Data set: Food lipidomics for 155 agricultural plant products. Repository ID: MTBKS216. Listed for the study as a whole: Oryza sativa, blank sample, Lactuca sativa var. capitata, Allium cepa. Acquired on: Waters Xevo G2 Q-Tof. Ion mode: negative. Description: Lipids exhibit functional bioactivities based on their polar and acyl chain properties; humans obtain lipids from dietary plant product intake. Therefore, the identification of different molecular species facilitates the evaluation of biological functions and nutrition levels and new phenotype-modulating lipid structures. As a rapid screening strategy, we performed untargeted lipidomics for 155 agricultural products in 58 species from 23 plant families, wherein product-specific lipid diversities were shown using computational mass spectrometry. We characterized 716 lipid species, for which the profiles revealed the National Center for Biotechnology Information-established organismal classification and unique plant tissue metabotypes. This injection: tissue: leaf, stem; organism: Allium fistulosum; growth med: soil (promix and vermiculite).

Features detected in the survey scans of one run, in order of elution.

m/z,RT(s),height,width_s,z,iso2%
305.9358,3,2.8e2,3,-,-
189.8566,3,2.6e2,2,-,-
299.0027,3,2.0e2,2,-,-
144.8788,3,2.0e2,3,-,-
178.9792,4,6.2e2,2,-,-
206.9715,4,3.8e2,2,-,-
137.0114,4,2.3e2,1,-,-
252.9991,4,3.5e2,3,-,-
322.7192,5,5.4e2,2,-,-
182.8397,5,4.4e2,3,-,-
106.0409,5,2.2e2,3,-,-
132.8702,5,5.2e2,2,-,-
261.8869,5,3.0e2,2,-,-
341.0501,5,4.5e2,2,-,-
324.7192,5,2.1e2,2,-,-
322.7138,6,2.7e2,3,-,-
164.8375,6,2.2e2,2,-,-
136.8618,6,2.6e2,2,-,-
206.9708,6,2.3e2,2,-,-
162.8400,7,5.8e2,3,-,-
178.9829,7,4.8e2,3,-,-
210.9510,7,7.5e2,4,-,-
100.9348,7,4.6e2,1,-,-
252.9975,7,4.1e2,2,-,-
137.0107,7,2.0e2,2,-,-
132.8659,7,3.3e2,3,-,-
320.7200,8,3.4e2,2,-,-
137.0071,8,2.5e2,6,-,-
199.8005,8,2.5e2,3,-,-
167.8773,8,3.8e2,1,-,-
125.8726,8,3.2e2,3,-,-
180.9247,8,2.6e2,3,-,-
206.9744,9,3.9e2,2,-,-
169.8756,9,3.9e2,1,-,-
144.8791,9,3.1e2,2,-,-
141.8653,9,2.7e2,1,-,-
189.8615,9,2.0e2,2,-,-
322.7174,9,3.7e2,4,-,-
298.9988,9,2.3e2,2,-,-
142.8784,9,3.1e2,2,-,-
160.8435,10,6.3e2,2,-,-
125.8717,10,4.0e2,1,-,-
324.7159,10,2.8e2,4,-,-
263.8866,10,4.9e2,2,-,-
341.9126,10,2.6e2,2,-,-
100.9308,10,2.7e2,2,-,-
206.9723,10,3.2e2,2,-,-
123.0532,11,2.4e2,1,-,-
197.8078,11,3.4e2,3,-,-
178.9758,11,2.0e2,2,-,-
195.8129,11,4.3e2,2,-,-
320.7242,11,3.7e2,2,-,-
132.8693,11,3.5e2,1,-,-
252.9964,11,3.1e2,2,-,-
303.9374,11,3.0e2,3,-,-
182.9525,11,3.0e2,3,-,-
257.8186,11,2.3e2,2,-,-
341.0477,12,4.5e2,1,-,-
305.9378,12,3.0e2,3,-,-
174.9579,12,2.1e2,1,-,-
123.0564,12,1.9e2,2,-,-
206.9673,13,7.2e2,2,-,-
210.9524,13,5.8e2,2,-,-
136.8631,13,2.7e2,2,-,-
142.8842,13,2.3e2,4,-,-
130.0417,13,2.3e2,2,-,-
144.8847,13,6.1e2,2,-,-
144.8808,14,2.6e2,3,-,-
106.0402,14,2.5e2,2,-,-
358.8338,14,5.2e2,1,-,-
100.9365,14,3.2e2,5,-,-
129.9766,14,7.0e2,2,-,-
387.1115,14,7.6e2,5,-,-
326.0990,14,4.9e2,3,-,-
332.8823,14,2.8e2,3,-,-
160.9755,14,2.3e2,3,-,-
162.9390,15,7.2e2,4,-,-
131.0335,15,6.9e2,3,-,-
125.0242,15,6.2e2,3,-,-
119.0322,15,5.4e2,3,-,-
110.9595,15,4.6e2,5,-,-
385.1098,15,3.2e2,3,-,-
128.9585,15,7.5e2,3,-,-
149.0465,16,4.3e2,6,-,-
448.0993,16,4.1e2,4,-,-
489.0998,16,3.8e2,5,-,-
114.9893,17,8.1e2,3,-,-
152.9693,17,7.4e2,4,-,-
174.9557,17,4.8e2,3,-,-
246.9982,17,2.6e2,3,-,-
161.0132,17,2.5e2,3,-,-
119.0354,17,7.1e2,4,-,-
113.0073,17,5.3e2,3,-,-
385.1886,17,5.0e2,2,-,-
181.0574,17,3.2e2,3,-,-
231.0322,17,3.1e2,4,-,-
354.8418,17,6.3e2,3,-,-
111.0082,17,5.5e2,5,-,-
338.8450,17,5.2e2,3,-,-
135.0435,17,3.3e2,4,-,-
269.0872,17,5.1e2,1,-,-
120.9817,17,5.0e2,3,-,-
347.0264,17,4.2e2,2,-,-
215.0335,17,3.2e2,5,-,-
340.8415,17,3.1e2,3,-,-
325.8192,17,2.6e2,2,-,-
215.1399,17,2.5e2,2,-,-
184.9913,18,7.3e2,3,-,-
278.9974,18,5.8e2,2,-,-
366.1083,18,4.6e2,3,-,-
138.9671,18,3.6e2,6,-,-
134.0376,18,2.3e2,3,-,-
432.1941,18,4.2e2,5,-,-
423.0179,18,3.8e2,2,-,-
177.0056,18,3.6e2,2,-,-
384.8504,19,7.2e2,2,-,-
295.0015,19,5.8e2,4,-,-
138.9870,19,5.4e2,3,-,-
153.0222,19,4.2e2,6,-,-
217.0228,19,2.9e2,1,-,-
433.2089,19,6.5e2,2,-,-
431.1897,19,6.3e2,2,-,-
377.0882,19,4.6e2,3,-,-
199.0238,19,2.8e2,2,-,-
208.9877,19,4.3e2,3,-,-
158.9925,19,4.2e2,3,-,-
117.0195,19,3.5e2,2,-,-
342.1328,20,7.1e2,1,-,-
206.9724,20,4.5e2,3,-,-
226.9955,20,4.3e2,2,-,-
285.0368,20,3.5e2,3,-,-
234.8728,20,3.9e2,1,-,-
178.9726,20,3.6e2,3,-,-
158.9750,21,7.4e2,3,-,-
136.8626,21,4.3e2,1,-,-
144.8788,21,2.5e2,2,-,-
305.9215,21,2.3e2,2,-,-
313.1244,21,3.1e2,2,-,-
218.8098,21,2.6e2,3,-,-
105.0180,21,2.1e2,2,-,-
162.8404,22,4.0e2,3,-,-
175.0281,22,3.7e2,2,-,-
132.8698,22,3.6e2,4,-,-
134.8665,22,3.2e2,3,-,-
182.9547,22,2.7e2,3,-,-
160.8381,22,3.1e2,2,-,-
251.0057,22,2.2e2,3,-,-
213.1153,22,3.5e2,3,-,-
142.8832,22,2.8e2,4,-,-
180.8402,22,7.5e2,1,-,-
285.0404,22,5.4e2,4,-,-
206.9766,22,3.2e2,2,-,-
160.8427,22,3.0e2,4,-,-
279.0012,23,8.0e2,3,-,-
176.8426,23,7.4e2,5,-,-
173.0106,23,4.9e2,2,-,-
197.8091,23,3.2e2,2,-,-
158.9895,23,4.1e2,1,-,-
219.8447,23,7.2e2,3,-,-
134.9843,23,3.9e2,1,-,-
216.8854,23,3.0e2,2,-,-
320.7236,23,2.0e2,3,-,-
137.0071,23,3.3e2,3,-,-
265.0056,23,2.7e2,3,-,-
216.9468,24,2.4e2,2,-,-
130.0389,24,2.9e2,4,-,-
180.9012,24,7.3e2,3,-,-
172.9091,24,2.0e2,1,-,-
136.9051,24,4.0e2,2,-,-
160.9543,24,3.9e2,2,-,-
182.9203,25,6.9e2,2,-,-
323.9968,25,4.5e2,2,-,-
182.8940,25,4.0e2,1,-,-
145.9319,25,3.7e2,3,-,-
136.8634,25,3.1e2,2,-,-
116.9635,25,2.9e2,2,-,-
142.9950,25,2.8e2,2,-,-
350.9176,25,2.6e2,2,-,-
144.8779,25,2.2e2,3,-,-
134.8642,25,6.6e2,5,-,-
338.8643,25,3.2e2,2,-,-
256.9566,25,3.2e2,2,-,-
317.0062,25,6.4e2,3,-,-
341.0463,25,6.4e2,3,-,-
319.0058,25,5.4e2,3,-,-
180.9733,25,3.4e2,2,-,-
191.9254,25,1.9e2,2,-,-
162.9817,25,5.2e2,2,-,-
180.9239,26,7.1e2,3,-,-
134.9865,26,4.0e2,2,-,-
385.0630,26,2.0e2,1,-,-
212.8949,26,2.0e2,2,-,-
160.9517,26,2.6e2,2,-,-
429.0934,26,7.3e2,1,-,-
182.9177,26,2.9e2,2,-,-
162.0131,26,2.1e2,2,-,-
362.9810,26,7.4e2,2,-,-
252.9975,26,5.6e2,1,-,-
162.8400,27,4.1e2,4,-,-
186.9061,27,3.7e2,1,-,-
139.1091,27,3.4e2,2,-,-
132.8656,27,5.9e2,1,-,-
251.0842,27,2.5e2,2,-,-
163.0078,27,2.2e2,2,-,-
187.8574,27,3.4e2,2,-,-
430.0883,27,2.0e2,1,-,-
183.1017,27,2.6e2,2,-,-
162.0091,28,2.7e2,2,-,-
144.9308,28,2.1e2,3,-,-
127.0211,28,7.0e2,6,-,-
109.0399,28,5.7e2,4,-,-
341.0502,28,2.8e2,4,-,-
252.9923,28,3.2e2,2,-,-
136.8659,28,2.6e2,2,-,-
141.8670,28,2.3e2,3,-,-
255.8250,29,2.2e2,2,-,-
253.1459,29,3.4e2,2,-,-
219.8468,29,7.5e2,2,-,-
197.8089,29,4.8e2,2,-,-
206.9733,29,4.5e2,2,-,-
255.8223,30,4.2e2,2,-,-
364.9766,30,3.9e2,1,-,-
199.8062,30,2.8e2,2,-,-
221.8448,30,6.4e2,2,-,-
295.0441,30,2.5e2,6,-,-
263.8967,30,3.4e2,2,-,-
153.0189,30,3.4e2,1,-,-
223.8416,30,3.0e2,2,-,-
182.8373,30,2.4e2,2,-,-
183.1048,30,2.0e2,1,-,-
299.0051,31,2.1e2,2,-,-
158.9734,31,2.9e2,2,-,-
209.1556,31,2.0e2,1,-,-
322.7179,31,6.5e2,1,-,-
360.9793,31,5.8e2,3,-,-
164.8386,31,2.8e2,2,-,-
105.0189,32,2.1e2,2,-,-
430.0972,32,2.0e2,2,-,-
125.8756,32,2.7e2,3,-,-
223.8413,32,2.2e2,2,-,-
195.8105,33,4.1e2,2,-,-
160.8462,33,3.5e2,3,-,-
320.7205,33,3.0e2,2,-,-
257.8164,33,3.4e2,2,-,-
362.9828,34,4.9e2,1,-,-
137.0066,34,3.6e2,3,-,-
671.4623,34,3.3e2,2,-,-
127.8672,34,2.5e2,3,-,-
109.0390,34,6.0e2,5,-,-
255.8197,34,4.8e2,2,-,-
132.8697,34,3.1e2,2,-,-
239.0699,35,2.9e2,2,-,-
125.8726,35,2.3e2,5,-,-
158.9723,35,4.6e2,2,-,-
197.8075,35,4.7e2,5,-,-
341.0473,35,2.8e2,2,-,-
182.8346,36,3.1e2,2,-,-
160.8422,36,2.4e2,3,-,-
109.0430,36,5.6e2,1,-,-
162.8398,36,3.2e2,3,-,-
255.8197,36,5.4e2,2,-,-
197.8044,36,2.4e2,3,-,-
100.9326,37,8.1e2,3,-,-
137.0113,37,4.7e2,1,-,-
142.8867,37,2.7e2,2,-,-
259.8158,37,2.5e2,1,-,-
210.9487,37,7.1e2,11,-,-
322.7166,37,4.2e2,5,-,-
144.8825,37,3.1e2,4,-,-
229.8805,37,2.8e2,2,-,-
158.9768,38,2.8e2,2,-,-
223.8406,38,2.3e2,2,-,-
195.8121,38,4.6e2,12,-,-
182.8334,38,2.2e2,1,-,-
303.9400,39,5.8e2,2,-,-
109.0417,39,4.5e2,2,-,-
137.0123,39,2.3e2,2,-,-
137.0078,39,2.0e2,3,-,-
132.8646,40,2.5e2,3,-,-
255.8236,40,4.9e2,2,-,-
187.9386,40,4.0e2,2,-,-
199.8081,40,5.9e2,2,-,-
125.8735,40,2.9e2,2,-,-
206.9716,41,6.4e2,2,-,-
182.9532,41,3.0e2,2,-,-
180.9234,41,2.9e2,2,-,-
320.7161,41,5.0e2,4,-,-
299.8656,41,3.5e2,3,-,-
322.7126,42,3.5e2,6,-,-
178.9796,42,3.5e2,3,-,-
206.9775,42,3.3e2,3,-,-
137.0074,42,2.2e2,4,-,-
787.3716,42,2.4e2,1,-,-
141.8675,43,3.6e2,1,-,-
252.9971,43,2.7e2,3,-,-
197.8082,43,5.4e2,2,-,-
257.8190,43,4.7e2,8,-,-
294.1811,43,2.0e2,3,-,-
162.8375,44,2.6e2,3,-,-
305.9339,44,2.7e2,2,-,-
169.8751,44,2.7e2,2,-,-
259.8153,44,2.7e2,3,-,-
298.9998,45,2.2e2,4,-,-
144.8826,45,4.0e2,2,-,-
261.8926,45,3.5e2,5,-,-
178.9761,45,2.7e2,2,-,-
255.8238,45,3.4e2,3,-,-
158.9739,45,3.4e2,5,-,-
226.8905,46,2.6e2,1,-,-
256.9521,46,2.3e2,3,-,-
125.8729,46,2.3e2,3,-,-
322.7090,46,4.7e2,2,-,-
137.0102,46,2.9e2,1,-,-
174.9539,46,2.8e2,2,-,-
252.9950,46,3.1e2,3,-,-
261.8895,47,3.5e2,2,-,-
295.0456,47,2.7e2,2,-,-
106.0412,47,2.6e2,3,-,-
109.0410,48,7.0e2,6,-,-
206.9739,48,4.5e2,3,-,-
102.9466,48,2.6e2,2,-,-
178.9808,48,6.4e2,3,-,-
134.0373,48,3.0e2,1,-,-
101.9322,48,2.0e2,2,-,-
178.9763,49,4.3e2,3,-,-
256.9559,49,3.2e2,2,-,-
261.8975,49,2.2e2,2,-,-
100.9320,49,4.5e2,2,-,-
252.9967,49,2.4e2,3,-,-
255.8167,49,2.2e2,2,-,-
187.8619,50,3.7e2,1,-,-
125.8730,50,3.5e2,2,-,-
144.8805,50,2.7e2,2,-,-
299.8693,50,2.4e2,1,-,-
142.8840,50,2.4e2,2,-,-
695.4736,50,2.9e2,3,-,-
839.4055,51,5.9e2,2,1,-
162.8403,51,2.6e2,3,-,-
136.0541,51,1.9e2,3,-,-
199.8078,51,4.0e2,1,-,-
261.8906,51,3.9e2,3,-,-
320.7135,51,3.1e2,2,-,-
106.0397,51,3.0e2,1,-,-
263.8878,51,2.4e2,3,-,-
137.0130,51,4.0e2,2,-,-
197.8041,51,2.9e2,2,-,-
160.8410,52,3.2e2,5,-,-
142.8798,52,3.1e2,3,-,-
303.9423,52,3.1e2,6,-,-
109.0386,52,7.4e2,3,-,-
199.8032,52,3.0e2,4,-,-
132.8656,52,3.6e2,4,-,-
297.8682,52,2.5e2,1,-,-
195.8099,52,4.5e2,5,-,-
137.0079,52,3.7e2,2,-,-
134.8662,53,3.8e2,3,-,-
291.1972,53,2.8e2,3,-,-
180.9224,53,2.1e2,1,-,-
255.8225,53,4.7e2,5,-,-
265.1452,54,2.7e2,2,-,-
160.8458,54,2.8e2,2,-,-
130.0377,54,3.2e2,2,-,-
182.9564,55,2.2e2,4,-,-
162.8398,55,3.2e2,4,-,-
158.9746,55,2.8e2,3,-,-
257.8180,56,5.0e2,3,-,-
144.8837,56,2.4e2,2,-,-
256.9570,56,3.3e2,1,-,-
134.8605,56,2.1e2,3,-,-
123.0560,56,3.1e2,3,-,-
162.8386,56,4.2e2,1,-,-
134.8663,57,2.9e2,3,-,-
252.9936,57,2.7e2,2,-,-
303.9414,57,2.1e2,5,-,-
221.8387,57,6.7e2,3,-,-
671.4676,57,3.0e2,3,-,-
136.0548,58,1.9e2,2,-,-
265.1480,58,4.0e2,7,-,-
158.9759,58,3.8e2,2,-,-
105.0195,58,3.0e2,2,-,-
295.0438,58,2.3e2,1,-,-
197.8085,58,5.8e2,2,-,-
144.8797,59,3.0e2,3,-,-
137.0137,59,2.8e2,2,-,-
100.9326,59,7.9e2,2,-,-
320.7199,59,6.1e2,2,-,-
206.9736,59,2.5e2,3,-,-
261.8922,59,5.1e2,2,-,-
255.8216,59,4.8e2,2,-,-
320.7144,59,3.7e2,8,-,-
178.9771,59,3.2e2,2,-,-
160.8410,60,2.0e2,2,-,-
297.1508,60,3.4e2,1,-,-
195.8112,60,2.7e2,2,-,-
669.4457,61,2.6e2,2,-,-
252.9934,61,3.6e2,2,-,-
107.0256,61,2.0e2,2,-,-
401.9217,61,2.0e2,3,-,-
210.9515,61,5.0e2,2,-,-
360.2785,61,3.1e2,2,-,-
